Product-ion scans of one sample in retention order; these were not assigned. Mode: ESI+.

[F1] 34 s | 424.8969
90.9773	999
220.9348	895
288.9221	510

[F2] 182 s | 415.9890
249.0900	94
292.0293	45
301.0847	122
302.0925	482
334.0646	872
335.0727	41
336.0621	52
354.0050	67
355.0150	30
371.0079	51
372.9472	72
383.0086	139
386.9615	81
415.9889	999

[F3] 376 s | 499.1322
90.9771	167
158.9640	163
226.9517	178
371.2196	999
499.1307	164

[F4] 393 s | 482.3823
379.3185	306
395.3134	999
482.3821	337

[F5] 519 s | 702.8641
90.9773	351
158.9642	519
226.9517	999
362.9271	183

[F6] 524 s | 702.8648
90.9772	339
158.9642	590
226.9517	999
294.9393	39
362.9274	201
430.9099	32

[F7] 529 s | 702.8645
90.9773	403
158.9643	514
226.9516	999
294.9397	44
362.9266	205
430.9147	51

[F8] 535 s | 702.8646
90.9772	406
158.9642	477
226.9516	999
294.9395	32
362.9267	183
430.9154	40

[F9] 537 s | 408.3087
81.0192	939
94.0268	332
108.0423	67
122.0582	48
136.0734	102
150.0889	225
164.1053	212
178.1207	198
192.1355	130
206.1531	200
221.1753	212
236.1615	63
248.1622	75
250.1779	999
266.1738	272
308.9950	75
386.2749	51
406.2926	62

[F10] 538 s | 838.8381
90.9772	320
158.9644	422
226.9516	999
294.9390	37
362.9265	242
430.9150	167

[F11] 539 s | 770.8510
90.9772	380
158.9642	458
226.9517	999
294.9383	33
362.9271	211
430.9165	94

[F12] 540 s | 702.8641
90.9772	453
158.9643	546
226.9517	999
294.9394	43
362.9261	190
430.9161	43

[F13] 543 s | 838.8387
90.9772	302
158.9641	380
226.9515	999
294.9386	35
362.9264	240
430.9149	135

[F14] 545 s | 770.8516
90.9772	310
158.9642	486
226.9516	999
362.9260	153
430.9145	93

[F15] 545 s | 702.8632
90.9772	439
158.9643	528
226.9516	999
294.9381	58
362.9264	193
430.9149	51

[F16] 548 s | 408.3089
81.0192	811
94.0268	365
108.0428	126
122.0579	101
136.0739	104
150.0898	138
164.1051	188
178.1205	232
192.1364	106
206.1164	57
206.1520	127
220.1681	52
221.1753	256
248.1613	70
250.1777	999
266.1731	183
268.9358	50
309.0187	58

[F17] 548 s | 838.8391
90.9772	309
158.9642	459
226.9516	999
362.9258	223
430.9141	186

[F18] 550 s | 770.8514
90.9772	352
158.9641	454
226.9516	999
362.9272	169
430.9142	70

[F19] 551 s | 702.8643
90.9772	405
158.9642	523
226.9517	999
294.9381	40
362.9269	171
430.9141	43

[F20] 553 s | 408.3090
81.0192	889
94.0269	410
95.0346	45
108.0424	85
122.0578	50
136.0737	135
150.0894	173
164.1053	132
178.1208	228
192.1364	101
206.1518	176
221.1753	215
236.1618	87
248.1622	96
250.1778	999
266.1728	188
286.7678	38
362.3026	58

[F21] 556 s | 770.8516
90.9772	366
158.9642	470
226.9517	999
362.9266	196
430.9160	106

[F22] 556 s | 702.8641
90.9772	398
158.9642	492
226.9517	999
294.9392	40
362.9264	177
430.9139	31

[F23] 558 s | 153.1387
79.9973	8
88.0049	7
89.0026	105
98.0078	24
100.0144	6
101.0117	19
112.0184	23
112.0872	8
117.9598	39
118.9680	6
135.9702	20
140.9757	11
153.1388	999

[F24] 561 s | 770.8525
90.9772	356
158.9644	406
226.9518	999
294.9405	31
362.9263	159
430.9128	94

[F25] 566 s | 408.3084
81.0192	892
94.0271	390
108.0424	72
122.0576	79
136.0739	115
137.0820	53
150.0893	156
164.1054	140
178.1207	212
192.1365	231
199.9017	60
206.1519	111
221.1756	218
248.1623	105
250.1784	999
266.1736	187
308.9995	83
309.0305	84

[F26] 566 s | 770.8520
90.9773	357
158.9643	457
226.9518	999
294.9398	32
362.9269	178
430.9148	105

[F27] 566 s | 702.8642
90.9772	366
158.9643	497
226.9517	999
294.9399	35
362.9267	186
430.9146	47

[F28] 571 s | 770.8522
90.9772	347
158.9642	477
226.9517	999
362.9262	207
430.9169	67

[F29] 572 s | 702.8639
90.9772	385
158.9643	472
226.9517	999
294.9378	46
362.9264	166
430.9154	41

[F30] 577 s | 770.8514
90.9773	386
158.9643	481
226.9517	999
294.9400	35
362.9267	192
430.9145	87

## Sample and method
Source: Stachytarpheta cayennensis
Acquired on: Q Exactive
Extract: methanol-water (4:1)
Method: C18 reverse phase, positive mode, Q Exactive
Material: plant
Latitude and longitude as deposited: 21.64 N, 158.07 W
Data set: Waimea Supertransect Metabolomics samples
